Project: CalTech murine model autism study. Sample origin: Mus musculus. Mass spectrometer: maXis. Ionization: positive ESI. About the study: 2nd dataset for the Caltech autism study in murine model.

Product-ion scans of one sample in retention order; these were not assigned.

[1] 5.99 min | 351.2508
[
183.1200	42
184.0701	78
215.0611	41
222.0502	36
261.2115	38
264.2641	62
272.1505	65
274.1424	38
298.1509	57
304.9501	42
308.9438	47
310.2013	52
313.2872	46
316.1137	72
316.8035	41
328.1739	41
331.3033	55
333.2940	38
343.2897	80
349.1791	116
349.2694	55
351.2494	1000
]

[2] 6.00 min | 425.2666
[
86.9806	19
101.0718	19
142.0722	17
161.1351	17
163.0134	25
167.0542	20
195.0408	17
221.1167	24
314.8568	19
343.2012	18
367.1945	23
382.2481	21
385.2516	33
385.7538	41
407.2581	22
422.2633	19
422.3580	18
422.7702	38
423.2511	34
423.3037	41
423.7130	22
425.2657	1000
]

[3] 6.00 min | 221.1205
[
82.9813	57
107.0882	74
117.0693	78
131.0006	294
136.9312	71
146.0649	50
149.0149	221
149.1206	76
155.0816	67
162.9714	62
167.0186	131
175.0911	81
178.0910	71
189.0766	86
195.1043	74
196.9588	50
197.9725	57
198.9993	93
203.9539	50
205.0846	102
211.1275	69
221.1191	1000
]

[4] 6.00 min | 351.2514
[
79.0554	62
81.0705	50
199.9344	52
214.9896	38
221.1209	56
243.2088	52
264.2700	123
265.0685	50
265.1071	63
290.1368	35
308.9819	42
309.1714	88
316.1041	37
329.2108	67
332.2942	37
335.3152	56
343.0768	44
349.1825	46
349.2576	52
349.3998	40
349.6616	71
351.2503	1000
]

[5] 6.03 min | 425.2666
[
155.0128	29
202.1191	33
225.1344	29
231.1217	38
260.1195	32
315.0563	32
327.2898	41
335.1301	29
337.2079	36
351.0549	31
367.1932	30
369.2962	40
378.1885	31
384.7301	34
385.2486	59
385.7646	43
386.2484	39
407.2713	40
408.2765	29
423.2717	41
423.7488	38
425.2651	1000
]

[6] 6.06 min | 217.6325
[
81.0700	39
86.9763	35
93.0727	65
95.0853	43
119.0825	31
121.1016	52
131.0016	348
131.9893	31
142.9760	31
149.0118	421
167.0213	312
185.0246	59
197.1209	422
206.1254	1000
207.1256	32
]

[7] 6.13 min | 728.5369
[
337.2051	38
374.2583	277
374.7600	117
375.2619	37
377.2658	1000
378.2692	156
551.3976	161
551.8988	113
552.3995	33
]

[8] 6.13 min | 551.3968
[
112.0299	55
131.0002	50
149.0115	84
197.1203	108
206.1246	109
223.0479	44
243.1428	151
263.2366	36
319.1909	56
337.2037	266
338.2068	51
374.2589	1000
374.7606	380
375.2619	100
375.7523	34
376.2550	35
393.2344	31
551.4008	82
]

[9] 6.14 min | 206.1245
[
81.0679	208
95.0863	108
97.0638	120
109.0974	174
123.1137	83
125.0951	116
131.0026	116
137.1251	95
146.9746	154
147.1181	83
149.0087	278
151.0274	104
152.9852	125
159.0003	104
161.1091	112
162.1386	91
164.9636	79
164.9854	1000
166.9815	129
180.9755	95
197.1201	261
206.1240	149
]

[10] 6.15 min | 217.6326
[
79.0573	49
81.0712	113
91.0526	49
93.0736	57
98.9770	73
100.9933	40
109.1021	52
112.9904	47
119.0006	49
131.0014	356
147.1138	79
149.0120	647
149.1363	56
151.1107	66
167.0220	433
174.1045	44
177.0083	47
193.1545	42
196.9945	86
197.1188	444
197.1823	71
206.1232	1000
]

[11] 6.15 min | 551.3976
[
112.0305	32
131.0000	77
149.0104	40
197.1166	36
206.1254	54
223.0483	43
243.1445	150
263.2357	34
319.1934	46
337.2050	188
374.2586	1000
374.7595	393
375.2613	116
375.7587	31
551.3960	104
]

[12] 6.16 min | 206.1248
[
83.8984	125
85.0682	113
90.9708	98
102.9485	78
116.9576	102
128.9614	102
130.9976	90
133.1023	102
134.9714	129
135.1218	121
143.9967	94
149.0155	148
164.9857	1000
166.9443	78
167.0237	78
168.0300	113
178.1090	82
179.1827	94
185.0356	78
187.0682	125
190.0468	82
196.1011	105
]

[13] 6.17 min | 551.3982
[
81.0700	31
112.0286	32
131.0002	44
149.0125	59
167.0278	31
206.1248	93
243.1485	55
263.2362	51
337.2051	151
338.2044	69
374.2603	1000
374.7608	409
375.2650	91
375.7520	46
551.3964	52
]

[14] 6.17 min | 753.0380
[
149.0118	41
184.0740	66
209.1241	61
221.1187	128
337.2053	78
367.1942	58
374.2598	101
374.7642	41
377.2649	128
386.2540	129
395.2531	64
398.2582	479
398.7634	248
399.2559	61
401.2093	37
401.2664	1000
402.2702	208
575.3934	279
575.9025	223
576.4001	129
576.9032	63
751.5136	38
]

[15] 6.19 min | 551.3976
[
131.0020	53
149.0133	56
197.1178	65
206.1248	107
243.1440	75
319.1949	59
337.2047	174
338.2109	30
374.2581	1000
374.7595	311
375.2624	120
375.7591	51
549.2994	37
551.3958	60
]

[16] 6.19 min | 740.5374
[
131.0014	114
149.0124	74
184.0738	106
209.1190	243
243.1470	112
263.2392	69
319.1998	65
335.1672	175
337.2028	210
374.2565	514
374.7664	152
382.2444	98
382.7470	119
383.2478	119
386.2578	1000
386.7611	555
387.2642	155
551.3965	76
551.9044	85
563.3984	676
563.8995	415
564.4004	153
]

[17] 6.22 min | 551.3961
[
81.0694	32
131.0019	63
149.0126	63
197.1190	108
206.1237	76
243.1434	73
319.1953	43
337.2057	262
374.2578	1000
374.7597	436
375.2582	94
551.3970	152
]

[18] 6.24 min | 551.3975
[
131.0024	60
149.0120	51
197.1182	74
206.1246	108
243.1427	68
263.2374	48
319.1945	64
337.2046	290
338.2064	61
355.2141	47
374.2580	1000
374.7604	429
375.2602	121
375.7602	32
376.2535	40
393.2352	31
551.3998	128
]

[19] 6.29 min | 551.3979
[
131.0009	37
149.0108	50
197.1209	92
206.1262	90
243.1447	67
319.1932	46
337.2050	207
338.2101	39
355.2170	34
374.2589	1000
374.7600	385
375.2611	87
375.7596	34
551.3984	119
]

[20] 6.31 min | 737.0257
[
184.0735	276
245.2241	96
263.2375	211
335.1672	445
336.1667	75
377.2650	634
378.2682	1000
379.2708	794
380.2735	157
382.2456	605
382.7473	355
383.2463	304
383.7471	83
384.2461	117
386.2607	126
409.2036	301
559.3815	179
559.8842	172
560.3868	110
563.3950	128
563.9005	78
734.5638	117
]

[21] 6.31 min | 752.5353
[
135.0090	74
184.0772	111
221.1197	249
337.2113	76
367.1917	121
374.2585	291
374.7596	81
375.2593	88
377.2632	229
378.2704	85
398.2575	846
398.7599	624
399.2626	330
399.7699	131
401.2670	1000
402.2678	247
551.9056	81
575.3994	399
575.9040	386
576.4065	183
576.9074	232
577.4088	114
]

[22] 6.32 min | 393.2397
[
91.0502	47
112.0296	50
131.0025	46
143.0089	46
149.0120	69
167.0259	77
175.1489	60
197.1200	81
215.1250	49
243.1408	74
287.2364	72
317.1779	63
319.1997	113
337.2042	261
338.2067	81
356.2193	59
359.1914	47
373.2519	65
374.2584	1000
374.7048	72
374.7592	320
375.2617	65
]

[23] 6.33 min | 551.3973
[
131.0021	45
149.0104	44
197.1197	95
206.1245	115
243.1427	90
263.2356	47
319.1951	51
337.2040	201
338.2087	61
355.2147	47
374.2581	1000
374.7594	479
375.2593	110
375.7667	48
376.2545	33
551.3951	119
]

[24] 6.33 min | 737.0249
[
184.0735	326
245.2249	75
263.2370	232
335.1674	354
336.1723	77
337.2755	74
377.2663	519
378.2689	1000
379.2717	619
380.2767	114
382.2052	63
382.2451	469
382.7480	225
383.2460	274
384.2419	65
386.2596	207
409.2042	218
558.8913	62
559.3823	148
559.8836	187
563.4014	68
734.5657	114
]

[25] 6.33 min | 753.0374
[
149.0138	77
221.1179	247
263.2347	78
337.2047	140
367.1984	86
374.2600	138
374.7605	150
377.2621	288
398.2580	596
398.7603	273
399.2649	457
399.7691	263
401.2666	1000
402.2692	159
403.2703	68
551.3979	102
575.3998	257
575.9014	344
576.4055	177
576.9071	182
577.4117	135
751.4258	177
]

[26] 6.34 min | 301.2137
[
85.0671	49
95.0855	43
99.0814	31
109.0667	56
135.0849	36
136.1221	36
149.1263	30
180.0980	27
203.1401	27
208.0522	30
213.1679	27
225.1503	27
248.2401	34
268.8976	33
272.2942	51
276.3442	39
279.1067	22
282.2611	42
283.2813	30
299.2407	37
299.3581	27
301.2113	1000
]

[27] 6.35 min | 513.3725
[
95.0855	54
107.0845	53
130.9998	51
139.1129	62
149.0117	62
155.0114	102
173.0215	61
197.1179	92
197.1341	70
206.1261	57
243.1451	70
263.2370	45
337.2060	386
341.3052	348
342.3083	141
355.2077	59
356.2169	68
374.2594	1000
374.7607	352
375.2587	179
394.1602	46
477.3022	46
]

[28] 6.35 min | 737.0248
[
184.0725	275
245.2256	70
263.2362	141
335.1655	397
336.1722	74
337.2760	94
374.2560	70
377.2667	606
378.2712	1000
379.2713	505
380.2791	121
382.2431	286
382.7448	84
383.2447	112
383.7499	85
384.2393	76
386.2608	130
409.2017	187
559.3860	119
559.8799	64
560.3857	79
734.5750	86
]

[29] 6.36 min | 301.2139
[
117.0686	47
130.0795	65
147.1173	60
169.1055	47
175.1543	62
179.1056	78
199.1445	78
244.1217	60
254.2479	94
257.2220	44
263.2565	89
264.1527	70
272.2871	39
287.8012	70
299.2771	73
301.2117	1000
]

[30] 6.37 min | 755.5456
[
184.0728	387
221.1211	101
222.1281	48
337.2055	51
374.2578	104
377.2641	233
378.2669	69
398.2602	125
398.7613	52
399.2672	138
399.7645	74
400.2658	49
401.2670	1000
402.2715	252
403.2678	50
575.3964	83
575.9001	45
576.4027	110
576.9055	78
577.4121	67
734.5118	44
752.4231	61
]

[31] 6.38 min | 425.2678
[
83.0841	34
95.0839	37
101.0726	63
117.0260	47
127.1136	75
137.1377	35
161.0317	39
201.0940	34
204.9845	34
233.0476	34
248.1358	103
259.1281	58
261.2146	45
265.0814	42
269.1578	39
281.1394	38
349.2119	47
349.2434	37
374.2605	327
374.7690	92
409.3397	47
425.2631	1000
]

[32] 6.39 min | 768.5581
[
81.0711	91
145.1069	82
184.0722	355
339.2278	82
341.3032	302
342.3128	240
343.1919	175
361.2013	126
377.2618	95
410.7586	114
411.2617	126
413.2637	102
419.2466	89
478.3202	205
479.3385	91
587.8983	325
588.4003	251
590.4140	183
627.5355	1000
628.5443	493
629.5471	188
768.5581	516
]

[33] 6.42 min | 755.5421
[
184.0732	260
374.2610	49
377.2668	317
378.2696	66
398.2479	36
399.2679	34
399.7668	58
401.2661	1000
402.2705	237
403.2752	48
575.9025	41
576.9095	90
577.4124	63
752.4417	36
752.5485	38
]

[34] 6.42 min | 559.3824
[
81.0727	193
83.0869	262
95.0833	214
121.1017	207
178.1703	190
243.0144	190
245.2215	448
263.2354	1000
279.2357	210
333.1721	248
335.1702	783
353.1687	266
354.1703	197
374.2549	231
382.2431	483
382.7471	259
383.2465	310
383.7400	203
386.2651	324
409.2010	941
410.1977	276
411.2006	331
]

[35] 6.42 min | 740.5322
[
184.0715	286
209.1186	184
245.2259	182
263.2399	217
335.1670	823
336.1717	345
337.2068	167
337.2767	143
374.2613	634
382.2478	147
382.7438	256
383.2461	449
386.2597	1000
386.7602	457
409.2072	333
411.2077	266
559.3825	136
559.8865	463
560.3843	232
563.4010	609
563.9016	537
564.8931	152
]

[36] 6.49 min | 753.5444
[
184.0736	222
222.1284	258
337.1772	48
337.2063	91
369.2055	68
374.2567	177
374.7605	91
375.2639	51
377.2625	91
397.2286	51
399.2642	1000
399.7712	502
400.2695	113
401.2630	259
402.2721	78
478.3279	68
551.3945	65
576.4110	281
576.9048	326
577.4130	83
580.8938	59
733.5258	84
]

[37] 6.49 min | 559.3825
[
109.0994	152
123.1181	201
133.1040	160
149.1335	227
215.0238	108
245.2230	361
263.2379	497
333.1497	214
335.1693	1000
337.2712	111
338.2861	131
353.1820	142
355.2859	183
382.2481	639
382.7411	137
383.2496	407
384.7451	144
391.1828	119
409.2010	521
411.2070	180
412.2077	173
559.3867	142
]

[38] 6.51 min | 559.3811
[
245.2263	162
252.1368	101
259.0394	101
263.2407	686
264.2590	119
279.2325	177
280.2472	152
333.1595	203
334.1718	147
335.1671	580
336.1786	154
337.2766	299
338.2768	109
351.1645	132
353.1688	268
355.2892	177
382.2481	354
383.2330	152
383.2580	122
383.7525	190
409.2050	1000
411.2299	99
]

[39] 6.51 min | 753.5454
[
184.0736	709
222.1287	164
317.1775	182
319.1891	177
335.1906	173
359.2595	188
362.2770	158
374.2567	1000
374.7589	210
377.2605	151
399.2621	991
399.7663	394
401.2608	291
408.7720	149
576.4007	346
576.9084	632
577.3248	155
577.4074	374
578.4023	190
672.4607	155
751.4300	164
751.5075	149
]

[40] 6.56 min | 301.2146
[
83.0833	74
119.0839	86
131.0254	127
153.0891	123
169.0953	82
171.1061	98
173.8680	94
189.1635	102
197.1325	94
202.0849	74
214.1638	123
216.1874	74
230.1494	74
231.1045	57
233.1663	115
243.1743	53
244.1252	131
258.1221	131
259.1330	70
275.9845	53
299.3190	119
301.2146	1000
]

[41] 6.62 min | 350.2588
[
112.0271	440
121.0344	111
131.0050	99
137.0083	87
149.0112	87
179.0331	81
214.9951	93
223.0500	344
231.1427	248
232.1363	93
239.2423	124
264.2569	155
279.2400	108
291.1620	99
308.2353	90
313.2063	133
314.2889	136
315.2755	81
331.2133	90
334.1108	93
348.6546	87
350.2585	1000
]

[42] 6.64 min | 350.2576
[
85.1020	101
97.1024	52
112.0272	109
131.0030	69
133.1084	60
148.9883	64
178.0246	47
179.0330	52
223.0522	84
231.1462	69
266.1990	51
293.2752	54
303.1922	60
313.2025	52
313.2784	110
314.0040	56
314.2770	84
315.2053	47
316.2141	51
331.2099	157
348.2473	62
350.2591	1000
]

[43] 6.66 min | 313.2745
[
95.0856	103
109.0979	79
130.9990	135
138.0444	65
149.0658	57
151.1475	54
153.0271	70
158.9804	89
171.0454	54
171.0956	76
229.2160	43
237.2235	68
247.0839	57
250.9558	70
259.0730	65
266.9898	203
270.1637	84
285.1250	81
311.1458	127
311.1971	92
311.2479	51
313.2733	1000
]

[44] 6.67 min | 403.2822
[
91.0540	21
112.0293	18
137.0178	22
173.1359	18
187.1516	18
193.1251	27
217.0212	18
217.1962	21
219.2101	18
223.2457	23
239.1274	21
257.2206	21
311.1878	55
313.2556	30
329.2111	23
350.2607	50
361.2155	24
361.2572	25
368.2859	30
384.7722	18
401.2767	47
403.2816	1000
]

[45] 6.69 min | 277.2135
[
79.0210	59
81.0732	134
84.0752	83
93.0700	59
95.0839	71
123.1153	61
149.0217	63
151.1480	61
169.9317	61
177.1571	66
184.9543	102
191.9949	54
206.1363	66
214.1417	66
222.1238	63
235.1285	63
243.1998	59
254.1615	66
254.8677	44
260.0801	49
263.0299	59
277.2163	1000
]

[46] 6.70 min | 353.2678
[
95.0854	116
129.0776	85
145.0954	72
155.1407	78
179.1756	94
183.0238	72
184.0703	141
198.0192	69
265.2715	81
284.9154	78
295.1536	72
308.1352	132
311.1912	130
328.1541	183
329.1645	210
331.1530	179
331.3065	89
332.3236	83
337.2845	105
351.1691	92
351.2654	96
353.2679	1000
]

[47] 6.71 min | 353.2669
[
124.0804	66
131.0015	69
149.8309	62
174.9873	80
196.0531	80
213.0958	71
263.2396	128
310.1537	95
311.1567	75
311.1954	101
326.1545	66
328.1642	155
329.1614	148
330.1803	76
331.1495	73
331.2978	62
333.1629	57
337.2258	62
349.3103	59
351.1791	94
351.2249	69
353.2664	1000
]

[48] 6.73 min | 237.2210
[
81.0711	125
83.0847	99
95.0847	95
97.1035	125
99.0730	74
111.0797	56
111.1157	99
121.1042	67
123.1188	80
125.0955	56
126.0303	155
149.0994	61
163.1448	88
181.1463	58
195.0292	47
210.1285	67
215.0151	48
217.1197	69
219.2147	145
221.2049	69
231.0820	48
237.2201	1000
]

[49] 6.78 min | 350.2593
[
79.0224	36
112.0279	59
123.1178	36
131.0029	72
149.0087	68
152.9994	41
158.0118	39
167.0228	35
179.0337	47
212.1304	36
231.1462	222
239.2296	50
264.2659	46
313.2027	85
313.2713	105
314.2917	57
323.2503	44
327.1668	66
331.2151	209
331.2679	83
332.2152	46
350.2581	1000
]

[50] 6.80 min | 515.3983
[
95.0869	46
109.1056	56
112.0304	98
145.9721	33
223.0488	141
231.1443	387
233.1446	38
241.1435	58
295.2004	45
313.2045	171
314.2114	48
331.2164	155
332.2210	38
341.3068	142
349.2240	39
350.2587	1000
350.7613	328
351.2599	177
352.2543	70
359.2618	37
387.2369	85
515.3950	320
]

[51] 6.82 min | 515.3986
[
149.0126	82
223.0476	113
231.1452	306
240.1462	79
313.2053	64
331.2150	208
332.2191	53
341.3069	46
350.2583	1000
350.7553	248
351.2586	105
351.7639	32
352.2563	42
359.7635	40
369.2351	41
405.2544	35
515.3981	237
]

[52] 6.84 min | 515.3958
[
130.9999	85
149.0117	70
223.0465	42
231.1464	216
295.1933	91
313.2050	101
314.2053	44
331.2134	234
332.2135	45
341.3036	59
349.2407	71
350.2104	46
350.2581	1000
350.7617	465
351.2579	58
352.2601	53
370.7695	46
387.2483	86
393.3351	45
405.2506	59
478.3288	88
515.4014	199
]

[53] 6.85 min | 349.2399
[
93.0708	112
95.0849	153
117.0113	115
137.0316	106
146.1074	118
185.1395	112
209.0435	112
217.0605	106
231.1423	153
231.9038	115
247.1660	109
290.1800	100
295.1966	252
311.1590	115
313.2025	221
329.1469	115
330.2540	196
331.2140	1000
331.2924	209
332.2150	196
347.1282	140
349.2377	115
]

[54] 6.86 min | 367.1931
[
81.0716	54
121.1022	49
169.0179	47
174.1359	46
223.0717	66
229.9829	44
257.1674	51
277.2512	47
283.2107	38
295.0457	36
308.9857	43
309.1415	47
317.1997	51
326.9663	46
329.2469	95
330.1562	38
331.2152	74
349.2975	70
349.7481	47
358.2412	39
365.1373	281
367.1946	1000
]

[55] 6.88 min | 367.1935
[
82.0754	51
134.1093	43
137.0083	54
143.0922	65
164.1514	45
177.1117	54
178.9996	57
207.1353	43
231.1063	48
236.0779	54
238.0704	48
241.1996	43
255.0869	51
267.0939	70
289.1180	57
295.1861	78
329.2391	89
331.1887	45
357.1707	61
363.4164	43
365.1388	156
367.1935	1000
]

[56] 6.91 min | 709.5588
[
184.0735	255
353.2661	949
354.2700	182
363.7694	31
379.2821	1000
380.2841	207
381.2882	53
706.5414	53
707.5407	38
]

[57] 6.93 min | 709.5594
[
184.0740	259
353.2662	1000
354.2695	189
379.2813	920
380.2838	187
381.2909	38
706.5377	113
707.5352	57
]

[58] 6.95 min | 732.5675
[
184.0736	40
376.2741	115
376.7760	54
379.2817	1000
380.2857	151
554.4205	95
554.9221	51
]

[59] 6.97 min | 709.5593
[
184.0730	253
185.0771	41
353.2117	31
353.2659	1000
354.2699	181
379.2804	666
380.2867	193
706.5439	72
707.5345	52
]

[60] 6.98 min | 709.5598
[
184.0730	208
353.2662	1000
354.2686	257
376.2727	53
376.7741	31
379.2809	998
380.2851	203
554.4213	44
706.5473	99
707.5422	57
]
